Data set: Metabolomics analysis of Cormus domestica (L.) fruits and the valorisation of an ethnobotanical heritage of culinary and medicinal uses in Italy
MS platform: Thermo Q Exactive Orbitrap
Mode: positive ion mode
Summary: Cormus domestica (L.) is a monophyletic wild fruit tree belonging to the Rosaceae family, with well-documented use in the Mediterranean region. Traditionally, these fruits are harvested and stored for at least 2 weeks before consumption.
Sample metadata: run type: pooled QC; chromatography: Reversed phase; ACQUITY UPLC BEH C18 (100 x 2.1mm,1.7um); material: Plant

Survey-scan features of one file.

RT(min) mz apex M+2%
12.65 149.0229 1.6e6 -
12.68 576.5343 3.2e6 -
12.69 569.4323 9.3e6 10
12.69 560.5031 1.7e6 -
12.69 475.4137 1.7e6 -
12.69 107.0490 1.2e6 -
12.69 548.5030 5.8e6 10
12.69 430.9133 3.1e6 -
12.70 356.9090 2.9e6 -
12.70 213.1457 1.8e6 -
12.70 168.9955 1.4e6 -
12.71 149.0230 1.7e6 -
12.71 297.1959 1.3e6 -
12.71 362.9259 4.0e6 -
12.71 116.1432 3.6e6 -
12.71 424.8962 2.4e6 -
12.72 631.4689 1.4e6 -
12.74 492.8836 1.5e6 -
12.74 882.7591 1.1e6 -
12.76 641.5107 6.0e6 10
12.81 162.9914 1.1e6 -
12.82 86.0963 1.0e6 -
12.83 881.7556 1.7e6 -
12.83 162.9914 1.0e6 -
12.84 288.9217 7.4e6 -
12.84 185.1145 5.1e6 -
12.84 129.0300 2.1e6 -
12.84 75.0997 1.3e6 -
12.84 141.9584 1.3e6 -
12.84 237.1457 1.0e6 -
12.86 239.1250 1.6e6 -
12.87 236.0713 1.7e6 -
12.87 103.1309 1.5e6 -
12.87 380.8754 1.3e6 -
12.87 197.0781 1.1e6 -
12.88 253.1407 1.6e6 -
12.89 162.9914 1.1e6 -
12.90 157.0833 4.7e6 -
12.90 171.0988 3.3e6 -
12.90 149.0228 2.1e6 -
12.90 141.0883 1.1e6 -
12.91 162.9913 1.1e6 -
12.91 448.8627 1.5e6 -
12.92 302.1441 2.2e6 -
12.92 129.0520 5.8e6 -
12.93 312.8881 3.6e6 -
12.94 173.0782 2.5e6 -
12.96 201.1094 2.7e6 -
12.98 161.0292 3.0e6 -
12.98 142.0347 6.4e6 -
12.98 149.0057 1.3e6 -
12.99 220.9342 9.3e6 -
12.99 166.0611 2.2e6 -
12.99 151.0813 1.3e6 -
12.99 152.9469 5.5e6 -
12.99 184.9731 4.3e6 -
12.99 149.0180 1.3e6 -
13.00 151.0449 5.0e6 -
13.00 116.9813 2.2e6 -
13.00 162.9914 2.1e6 -
13.00 866.6670 1.1e6 -
13.00 200.1335 1.1e6 -
13.00 591.4951 2.5e6 -
13.00 304.2996 2.2e6 -
13.00 242.2839 2.0e6 -
13.00 135.0384 1.3e6 -
13.01 350.8920 1.6e6 -
13.01 167.0581 3.0e6 -
13.01 282.9047 2.1e6 -
13.01 144.0323 1.2e6 -
13.01 418.8792 1.1e6 -
13.02 119.0187 3.4e6 -
13.02 246.9435 4.6e6 -
13.02 162.9913 2.7e6 -
13.03 105.0395 5.0e6 -
13.03 119.0551 2.8e6 -
13.03 278.9699 2.1e6 -
13.03 149.0181 1.9e6 -
13.03 116.9899 1.7e6 -
13.03 153.0428 1.2e6 -
13.03 121.0170 7.3e6 -
13.03 130.9874 5.3e6 -
13.03 137.0657 3.5e6 -
13.03 209.0329 1.0e6 -
13.04 116.1068 3.6e6 -
13.04 214.9171 1.6e6 -
13.04 102.0090 1.6e6 -
13.04 118.9635 1.5e6 -
13.04 162.9914 3.1e6 -
13.04 151.0079 2.5e6 -
13.04 116.9815 2.3e6 -
13.04 246.8977 1.8e6 -
13.04 308.8682 1.7e6 -
13.04 117.9819 1.4e6 -
13.04 248.8964 1.2e6 -
13.04 190.0383 1.0e6 -
13.05 244.9008 3.2e6 -
13.05 306.8712 3.0e6 -
13.05 374.8584 1.4e6 -
13.05 436.3416 1.0e6 -
13.05 314.8850 2.2e6 -
13.05 132.9825 2.1e6 -
13.05 837.6570 1.6e6 -
13.05 316.8837 1.5e6 -
13.05 863.6723 1.1e6 -
13.05 195.0174 1.1e6 -
13.06 153.0047 8.7e6 -
13.06 163.0274 1.5e6 -
13.06 310.8670 1.1e6 -
13.06 267.0385 1.1e6 -
13.06 208.0111 1.1e6 -
13.06 70.9803 7.1e6 -
13.06 88.9908 5.8e6 -
13.06 102.9701 5.7e6 -
13.06 131.9611 4.0e6 -
13.06 424.8343 1.0e6 -
13.06 176.0226 1.0e6 -
13.07 130.9874 5.9e6 -
13.07 205.9874 3.4e6 -
13.07 240.8805 2.0e6 -
13.07 907.7713 1.6e6 -
13.07 203.0584 1.4e6 -
13.07 131.0013 1.3e6 -
13.07 256.8943 1.2e6 -
13.07 286.9587 1.2e6 -
13.07 163.9873 9.3e6 -
13.07 274.9057 6.8e6 -
13.07 143.9588 4.3e6 -
13.07 107.9596 1.9e6 -
13.07 122.0962 1.8e6 -
13.07 208.9395 1.6e6 -
13.07 191.0224 1.6e6 -
13.07 178.9103 1.3e6 -
13.07 235.0849 1.2e6 -
13.08 177.9804 7.1e6 -
13.08 304.9332 5.6e6 -
13.08 174.9827 2.0e6 -
13.08 123.9825 1.8e6 -
13.08 334.8940 1.5e6 -
13.08 426.8312 1.3e6 -
13.08 331.8978 1.1e6 -
13.08 290.9176 1.0e6 -
13.09 332.8951 4.4e6 -
13.09 238.8836 4.2e6 -
13.09 176.9134 2.3e6 -
13.09 170.9441 1.6e6 -
13.09 167.9630 1.6e6 -
13.09 127.9639 1.5e6 -
13.09 186.9941 1.5e6 -
13.09 136.9539 1.5e6 -
13.09 242.8795 1.4e6 -
13.09 179.9778 1.3e6 -
13.09 279.9104 1.1e6 -
13.09 339.8983 1.0e6 -
13.09 153.9482 8.2e6 -
13.09 160.9597 5.4e6 66
13.09 204.9690 2.9e6 -
13.09 298.8715 2.9e6 -
13.09 168.9471 2.8e6 -
13.09 105.9628 2.7e6 -
13.09 108.9259 2.0e6 -
13.09 337.8998 1.4e6 -
13.09 88.9523 1.4e6 -
13.09 300.8689 1.3e6 -
13.09 190.9791 1.2e6 -
13.10 302.9363 9.2e6 -
13.10 98.9593 4.6e6 -
13.10 178.9746 3.9e6 -
13.10 143.9966 2.1e6 -
13.10 209.0002 1.7e6 -
13.10 290.9862 1.4e6 -
13.10 428.8293 1.2e6 -
13.10 174.9676 1.2e6 -
13.10 591.4951 4.6e6 -
13.10 296.8734 3.8e6 -
13.10 306.9319 3.4e6 -
13.10 607.4694 1.4e6 -
13.10 162.0053 1.3e6 -
13.10 110.9228 1.2e6 -
13.11 330.8978 9.6e6 -
13.11 265.0228 4.5e6 -
13.11 205.0047 3.9e6 -
13.11 100.9582 3.6e6 -
13.11 294.8765 3.1e6 -
13.11 207.0015 2.8e6 -
13.11 335.9033 1.3e6 -
13.11 129.9795 6.7e6 -
13.11 131.9749 2.8e6 -
13.11 288.9893 2.4e6 -
13.11 128.9886 2.1e6 -
13.11 116.9901 2.0e6 -
13.11 152.9505 1.9e6 -
13.11 923.7442 1.5e6 -
13.11 190.9893 1.2e6 -
13.12 200.9733 7.3e6 -
13.12 96.9625 5.9e6 -
13.12 122.9746 5.5e6 -
13.12 141.0499 4.5e6 -
13.12 121.9870 4.5e6 -
13.12 155.0291 4.5e6 -
